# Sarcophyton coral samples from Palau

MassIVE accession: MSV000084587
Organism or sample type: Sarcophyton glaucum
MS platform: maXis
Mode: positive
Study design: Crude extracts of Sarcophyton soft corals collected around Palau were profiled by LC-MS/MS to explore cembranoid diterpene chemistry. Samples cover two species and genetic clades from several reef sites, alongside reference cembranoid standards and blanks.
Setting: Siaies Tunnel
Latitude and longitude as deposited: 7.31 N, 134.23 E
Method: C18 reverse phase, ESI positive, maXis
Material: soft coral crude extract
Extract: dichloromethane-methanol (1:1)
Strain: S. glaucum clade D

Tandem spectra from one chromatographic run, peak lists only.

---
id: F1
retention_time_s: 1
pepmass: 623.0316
data:
- [331.9438, 12]
- [393.9640, 22]
- [413.9692, 13]
- [415.9669, 13]
- [455.9831, 20]
- [475.9898, 20]
- [477.9863, 36]
- [540.0037, 86]
- [558.0151, 25]
- [623.0321, 100]

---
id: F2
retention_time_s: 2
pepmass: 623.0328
data:
- [331.9431, 10]
- [393.9632, 16]
- [413.9701, 11]
- [415.9649, 10]
- [455.9832, 16]
- [475.9895, 16]
- [477.9850, 33]
- [540.0042, 77]
- [558.0148, 27]
- [623.0323, 100]

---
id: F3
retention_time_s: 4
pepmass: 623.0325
data:
- [351.9482, 8]
- [393.9627, 21]
- [413.9734, 10]
- [415.9664, 13]
- [455.9823, 13]
- [475.9879, 14]
- [477.9855, 30]
- [540.0040, 82]
- [558.0172, 28]
- [623.0322, 100]

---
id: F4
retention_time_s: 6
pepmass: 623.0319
data:
- [331.9420, 9]
- [393.9651, 15]
- [413.9711, 11]
- [415.9672, 9]
- [455.9821, 13]
- [475.9903, 15]
- [477.9850, 33]
- [540.0042, 84]
- [558.0148, 24]
- [623.0317, 100]

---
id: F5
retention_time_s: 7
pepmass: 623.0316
data:
- [393.9631, 17]
- [413.9714, 14]
- [415.9634, 14]
- [455.9820, 16]
- [475.9897, 16]
- [477.9851, 33]
- [540.0041, 83]
- [541.0074, 9]
- [558.0151, 25]
- [623.0326, 100]

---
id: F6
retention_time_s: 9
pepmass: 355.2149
data:
- [90.9429, 6]
- [91.0204, 6]
- [132.9025, 5]
- [145.9614, 5]
- [214.8950, 6]
- [260.8899, 5]
- [288.9200, 5]
- [312.9297, 5]
- [353.1848, 9]
- [355.2137, 100]

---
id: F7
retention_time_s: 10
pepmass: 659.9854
data:
- [327.2162, 26]
- [339.1826, 46]
- [341.1976, 100]
- [342.2000, 31]
- [343.2143, 43]
- [345.2300, 11]
- [355.1758, 34]
- [355.2150, 39]
- [356.1751, 14]
- [357.1946, 23]

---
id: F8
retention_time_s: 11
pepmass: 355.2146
data:
- [98.9555, 5]
- [105.0415, 5]
- [215.0911, 5]
- [221.1140, 4]
- [224.9213, 8]
- [232.9192, 6]
- [254.9906, 5]
- [276.8771, 6]
- [353.1580, 5]
- [355.2143, 100]

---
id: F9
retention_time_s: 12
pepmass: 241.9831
data:
- [126.9445, 39]
- [137.0440, 34]
- [154.9430, 34]
- [162.9705, 73]
- [182.9409, 44]
- [186.0784, 100]
- [190.9680, 68]
- [200.9537, 42]
- [218.9655, 91]
- [230.0715, 32]

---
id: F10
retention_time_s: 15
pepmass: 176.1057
data:
- [84.9943, 35]
- [98.0650, 13]
- [114.0614, 29]
- [115.0642, 8]
- [117.0247, 13]
- [127.0349, 8]
- [128.0795, 19]
- [142.0591, 7]
- [174.0901, 100]
- [176.1049, 38]

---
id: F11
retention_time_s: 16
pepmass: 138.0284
data:
- [65.0000, 5]
- [77.9982, 16]
- [79.0054, 6]
- [92.0164, 39]
- [93.0238, 17]
- [94.0322, 56]
- [95.0350, 4]
- [96.0127, 10]
- [110.0294, 13]
- [138.0283, 100]

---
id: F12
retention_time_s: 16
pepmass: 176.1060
data:
- [82.0306, 11]
- [83.0391, 7]
- [84.9945, 36]
- [98.0642, 7]
- [114.0615, 21]
- [117.0232, 19]
- [127.0351, 7]
- [128.0791, 20]
- [174.0899, 100]
- [176.1052, 33]

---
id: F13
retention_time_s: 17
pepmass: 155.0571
data:
- [68.0123, 5]
- [95.0277, 22]
- [109.0455, 100]
- [110.0531, 65]
- [111.0594, 8]
- [137.0439, 10]
- [155.0572, 42]

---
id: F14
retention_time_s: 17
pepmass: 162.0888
data:
- [84.9943, 2]
- [96.0493, 2]
- [101.0294, 4]
- [102.0596, 22]
- [103.0088, 2]
- [116.0777, 5]
- [117.0278, 3]
- [130.0577, 3]
- [144.0534, 6]
- [162.0887, 100]

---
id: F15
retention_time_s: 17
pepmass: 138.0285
data:
- [65.0006, 6]
- [77.9987, 14]
- [79.0062, 6]
- [92.0162, 41]
- [93.0248, 16]
- [94.0326, 50]
- [95.0349, 4]
- [96.0123, 10]
- [110.0299, 17]
- [138.0287, 100]

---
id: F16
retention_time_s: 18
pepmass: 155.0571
data:
- [68.0120, 4]
- [95.0276, 23]
- [96.0317, 3]
- [109.0456, 100]
- [110.0533, 64]
- [111.0587, 6]
- [137.0447, 10]
- [155.0567, 41]

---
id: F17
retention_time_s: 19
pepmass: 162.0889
data:
- [91.0196, 5]
- [102.0597, 29]
- [115.0258, 10]
- [116.0782, 5]
- [117.0389, 14]
- [143.0474, 21]
- [144.0549, 72]
- [145.0559, 8]
- [155.0356, 5]
- [162.0887, 100]

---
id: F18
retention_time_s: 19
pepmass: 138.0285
data:
- [65.0001, 3]
- [77.9986, 15]
- [79.0062, 5]
- [92.0163, 40]
- [93.0228, 14]
- [94.0321, 39]
- [96.0116, 10]
- [110.0302, 11]
- [125.0184, 2]
- [138.0285, 100]

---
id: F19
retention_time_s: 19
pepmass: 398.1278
data:
- [135.0171, 7]
- [161.0354, 7]
- [162.0312, 53]
- [163.0356, 10]
- [164.0474, 100]
- [176.0491, 12]
- [177.0521, 11]
- [190.0307, 8]
- [352.0749, 7]
- [396.2320, 10]

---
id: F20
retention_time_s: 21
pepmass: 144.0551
data:
- [77.0027, 6]
- [91.0206, 8]
- [103.0233, 17]
- [115.0248, 38]
- [116.0318, 6]
- [117.0304, 16]
- [128.0216, 23]
- [129.0273, 7]
- [142.0394, 9]
- [144.0551, 100]

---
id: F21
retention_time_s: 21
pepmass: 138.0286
data:
- [65.0008, 7]
- [77.9978, 7]
- [79.0071, 7]
- [80.0145, 4]
- [92.0165, 37]
- [93.0236, 18]
- [94.0325, 62]
- [96.0121, 9]
- [110.0290, 14]
- [138.0287, 100]

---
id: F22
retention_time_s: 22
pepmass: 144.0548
data:
- [91.0183, 9]
- [103.0221, 12]
- [115.0247, 29]
- [117.0388, 21]
- [121.9914, 10]
- [123.9849, 9]
- [127.0264, 13]
- [128.0232, 18]
- [142.0397, 19]
- [144.0538, 100]

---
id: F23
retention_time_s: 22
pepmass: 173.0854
data:
- [90.8712, 6]
- [115.0265, 4]
- [117.0406, 5]
- [121.9892, 5]
- [128.0199, 3]
- [130.0366, 4]
- [143.0468, 18]
- [144.0551, 100]
- [145.0575, 9]
- [158.0592, 4]

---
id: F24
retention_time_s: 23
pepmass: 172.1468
data:
- [80.9574, 10]
- [87.9794, 14]
- [90.8693, 29]
- [92.8690, 10]
- [103.9772, 7]
- [117.0368, 6]
- [121.9914, 11]
- [143.0478, 14]
- [144.0539, 100]
- [157.0515, 6]

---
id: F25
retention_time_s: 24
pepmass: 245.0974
data:
- [137.0439, 25]
- [144.0548, 15]
- [150.0525, 19]
- [155.0583, 13]
- [163.0644, 12]
- [184.0629, 31]
- [186.0776, 100]
- [209.0721, 14]
- [230.0721, 41]
- [245.0979, 56]

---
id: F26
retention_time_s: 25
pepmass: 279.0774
data:
- [92.0162, 29]
- [95.0272, 6]
- [108.0137, 67]
- [122.0424, 10]
- [124.0586, 100]
- [155.9872, 47]
- [186.0120, 33]
- [204.0242, 49]
- [213.0950, 21]
- [279.0773, 15]

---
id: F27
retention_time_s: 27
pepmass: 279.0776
data:
- [92.0165, 35]
- [108.0137, 61]
- [122.0423, 8]
- [124.0585, 100]
- [125.0620, 8]
- [155.9874, 44]
- [186.0119, 35]
- [204.0244, 48]
- [213.0953, 20]
- [279.0770, 12]

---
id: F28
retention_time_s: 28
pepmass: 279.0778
data:
- [92.0165, 36]
- [95.0290, 9]
- [108.0137, 64]
- [123.0508, 9]
- [124.0588, 100]
- [155.9874, 49]
- [186.0115, 32]
- [204.0242, 53]
- [213.0947, 23]
- [279.0791, 13]

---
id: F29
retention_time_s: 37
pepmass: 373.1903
data:
- [117.0407, 3]
- [121.0721, 4]
- [129.0397, 4]
- [177.0679, 4]
- [185.1119, 3]
- [317.1594, 6]
- [339.1833, 6]
- [371.1747, 8]
- [371.2138, 3]
- [373.1899, 100]

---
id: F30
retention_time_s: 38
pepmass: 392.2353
data:
- [119.0569, 23]
- [145.0750, 19]
- [147.0560, 25]
- [162.0439, 21]
- [241.1058, 19]
- [332.2134, 26]
- [346.1911, 100]
- [347.1956, 22]
- [390.2525, 31]
- [392.2319, 23]

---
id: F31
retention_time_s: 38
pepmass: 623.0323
data:
- [331.9426, 9]
- [393.9639, 17]
- [413.9717, 9]
- [415.9650, 10]
- [455.9816, 17]
- [475.9900, 17]
- [477.9859, 33]
- [540.0042, 88]
- [558.0151, 27]
- [623.0311, 100]

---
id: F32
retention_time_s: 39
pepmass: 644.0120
data:
- [160.0167, 7]
- [307.1360, 8]
- [325.1682, 7]
- [325.2036, 21]
- [326.2076, 11]
- [327.2188, 100]
- [328.2255, 17]
- [340.1825, 8]
- [341.2020, 14]
- [343.2099, 6]

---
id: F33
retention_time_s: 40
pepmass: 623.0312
data:
- [331.9438, 11]
- [393.9625, 18]
- [413.9698, 15]
- [415.9673, 14]
- [455.9842, 16]
- [475.9870, 18]
- [477.9849, 29]
- [540.0037, 86]
- [558.0148, 33]
- [623.0320, 100]

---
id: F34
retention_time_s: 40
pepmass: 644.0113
data:
- [104.0750, 5]
- [307.1366, 4]
- [325.2039, 20]
- [326.2071, 6]
- [327.2188, 100]
- [328.2197, 25]
- [339.1823, 10]
- [341.1972, 22]
- [342.2030, 6]
- [644.0117, 8]

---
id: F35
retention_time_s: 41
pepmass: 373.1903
data:
- [105.0403, 8]
- [107.0548, 8]
- [129.0346, 6]
- [169.0783, 10]
- [175.0495, 6]
- [177.0644, 6]
- [216.9077, 7]
- [271.9138, 6]
- [371.1746, 29]
- [373.1880, 100]

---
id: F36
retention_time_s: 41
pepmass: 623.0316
data:
- [331.9426, 11]
- [393.9627, 18]
- [415.9655, 13]
- [455.9805, 16]
- [475.9906, 17]
- [477.9853, 30]
- [540.0038, 81]
- [541.0057, 11]
- [558.0135, 28]
- [623.0310, 100]

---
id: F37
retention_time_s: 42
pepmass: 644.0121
data:
- [309.2086, 4]
- [325.2029, 28]
- [326.2022, 6]
- [327.2182, 100]
- [328.2206, 16]
- [329.2267, 4]
- [339.1833, 16]
- [341.1976, 13]
- [355.2172, 4]
- [644.0084, 8]

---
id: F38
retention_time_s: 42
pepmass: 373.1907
data:
- [147.0901, 7]
- [163.0552, 4]
- [189.1110, 4]
- [201.0679, 4]
- [301.1656, 6]
- [315.1426, 4]
- [326.2011, 3]
- [355.1834, 4]
- [371.1758, 14]
- [373.1913, 100]

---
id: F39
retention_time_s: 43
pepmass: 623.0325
data:
- [393.9635, 20]
- [413.9705, 10]
- [415.9669, 10]
- [455.9814, 17]
- [475.9904, 19]
- [477.9840, 35]
- [540.0045, 89]
- [541.0067, 12]
- [558.0153, 29]
- [623.0322, 100]

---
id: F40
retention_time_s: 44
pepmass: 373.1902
data:
- [105.0392, 5]
- [123.0528, 4]
- [135.0563, 4]
- [150.9857, 4]
- [169.0773, 5]
- [289.1321, 5]
- [355.1778, 8]
- [371.1724, 10]
- [371.2032, 7]
- [373.1913, 100]

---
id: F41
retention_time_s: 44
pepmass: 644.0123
data:
- [325.0997, 4]
- [325.2015, 25]
- [326.2040, 4]
- [327.2192, 100]
- [328.2219, 18]
- [339.1825, 20]
- [340.1865, 6]
- [341.1973, 19]
- [602.0247, 5]
- [644.0125, 8]

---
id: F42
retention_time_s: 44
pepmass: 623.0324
data:
- [331.9441, 12]
- [393.9651, 21]
- [413.9690, 15]
- [455.9827, 15]
- [475.9882, 18]
- [477.9850, 37]
- [540.0041, 96]
- [541.0064, 12]
- [558.0159, 30]
- [623.0325, 100]

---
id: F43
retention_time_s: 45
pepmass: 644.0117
data:
- [309.2086, 5]
- [325.2036, 25]
- [327.2206, 100]
- [328.2214, 24]
- [329.2287, 9]
- [339.1827, 20]
- [340.1907, 4]
- [341.1963, 14]
- [343.2142, 5]
- [644.0048, 10]

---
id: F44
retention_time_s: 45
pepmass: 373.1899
data:
- [157.0765, 5]
- [173.0733, 6]
- [194.8412, 7]
- [252.8895, 7]
- [270.9996, 5]
- [307.9878, 6]
- [311.1873, 6]
- [355.1773, 10]
- [371.1824, 8]
- [373.1906, 100]

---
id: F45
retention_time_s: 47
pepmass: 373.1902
data:
- [105.0381, 6]
- [107.0545, 9]
- [149.0694, 7]
- [173.0723, 6]
- [217.0139, 6]
- [219.0795, 6]
- [247.9134, 6]
- [355.1790, 6]
- [371.1728, 13]
- [373.1902, 100]

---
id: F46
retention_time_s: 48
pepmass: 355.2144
data:
- [81.0342, 6]
- [107.0530, 8]
- [119.0554, 10]
- [145.0759, 9]
- [147.0932, 6]
- [157.0744, 7]
- [169.0773, 7]
- [242.9043, 7]
- [353.1708, 12]
- [355.2117, 100]

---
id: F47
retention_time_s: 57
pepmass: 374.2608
data:
- [107.0562, 14]
- [119.0553, 10]
- [145.0754, 9]
- [163.0518, 9]
- [169.0768, 8]
- [171.0954, 8]
- [201.1047, 8]
- [213.1111, 14]
- [225.1112, 9]
- [374.2595, 100]

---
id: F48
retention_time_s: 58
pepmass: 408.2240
data:
- [91.0191, 3]
- [127.0030, 3]
- [197.1129, 3]
- [354.2324, 9]
- [390.2118, 100]
- [391.2156, 25]
- [392.2085, 25]
- [393.2155, 3]
- [406.1867, 4]
- [408.2250, 6]

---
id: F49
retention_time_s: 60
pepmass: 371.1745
data:
- [81.0330, 8]
- [163.0524, 8]
- [173.1098, 10]
- [177.0292, 8]
- [239.0517, 8]
- [343.1803, 17]
- [355.1787, 11]
- [369.1595, 20]
- [369.2416, 10]
- [371.1735, 100]

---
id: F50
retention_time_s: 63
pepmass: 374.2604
data:
- [119.0576, 40]
- [131.0573, 54]
- [145.0763, 63]
- [161.0730, 35]
- [175.0529, 46]
- [177.0686, 41]
- [185.1123, 35]
- [213.1479, 46]
- [372.1749, 70]
- [374.2592, 100]

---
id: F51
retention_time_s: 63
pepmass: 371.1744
data:
- [83.0514, 7]
- [145.0387, 7]
- [151.0854, 9]
- [270.9641, 7]
- [311.2250, 7]
- [314.1453, 6]
- [341.1647, 7]
- [355.1853, 9]
- [369.1958, 16]
- [371.1732, 100]

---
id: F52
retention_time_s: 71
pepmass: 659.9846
data:
- [325.2024, 16]
- [327.2187, 39]
- [339.1851, 35]
- [341.1985, 100]
- [342.2076, 24]
- [343.1822, 17]
- [343.2098, 32]
- [345.2299, 15]
- [355.2125, 18]
- [357.1930, 22]

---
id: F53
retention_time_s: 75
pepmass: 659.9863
data:
- [325.2049, 17]
- [327.2204, 28]
- [339.1852, 40]
- [341.1984, 100]
- [342.1969, 20]
- [343.2136, 49]
- [345.2337, 11]
- [355.1801, 25]
- [355.2154, 23]
- [357.1929, 21]

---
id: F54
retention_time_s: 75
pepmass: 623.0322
data:
- [393.9631, 20]
- [413.9699, 12]
- [415.9653, 14]
- [455.9824, 18]
- [475.9909, 20]
- [477.9853, 33]
- [540.0048, 82]
- [541.0061, 10]
- [558.0159, 26]
- [623.0312, 100]

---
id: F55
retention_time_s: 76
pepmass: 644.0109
data:
- [325.2022, 23]
- [326.2061, 6]
- [327.2180, 100]
- [328.2226, 34]
- [329.2284, 5]
- [339.1809, 14]
- [340.1799, 6]
- [341.1983, 24]
- [387.1761, 4]
- [644.0099, 7]

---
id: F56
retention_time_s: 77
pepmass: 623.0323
data:
- [331.9426, 10]
- [393.9636, 16]
- [413.9702, 11]
- [415.9660, 12]
- [455.9837, 12]
- [475.9893, 17]
- [477.9850, 30]
- [540.0042, 78]
- [558.0147, 27]
- [623.0320, 100]

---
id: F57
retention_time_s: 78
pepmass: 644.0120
data:
- [325.2026, 14]
- [326.2068, 5]
- [327.1807, 6]
- [327.2179, 100]
- [328.2229, 21]
- [339.1830, 12]
- [341.1971, 18]
- [371.1767, 3]
- [602.0258, 3]
- [644.0052, 12]

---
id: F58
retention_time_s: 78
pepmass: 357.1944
data:
- [93.0360, 8]
- [105.0388, 9]
- [133.0705, 9]
- [143.0585, 7]
- [169.0804, 8]
- [197.1135, 8]
- [201.0544, 8]
- [355.1779, 35]
- [355.2152, 63]
- [357.1941, 100]

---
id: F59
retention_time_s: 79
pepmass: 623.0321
data:
- [331.9419, 10]
- [393.9638, 18]
- [413.9713, 13]
- [415.9653, 10]
- [455.9813, 16]
- [475.9895, 17]
- [477.9850, 27]
- [540.0037, 85]
- [558.0146, 26]
- [623.0314, 100]

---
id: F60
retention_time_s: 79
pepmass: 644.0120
data:
- [325.2018, 29]
- [326.2077, 12]
- [327.2191, 100]
- [328.2209, 33]
- [339.1814, 17]
- [340.1848, 9]
- [341.1950, 14]
- [342.2008, 7]
- [343.2143, 6]
- [644.0087, 10]
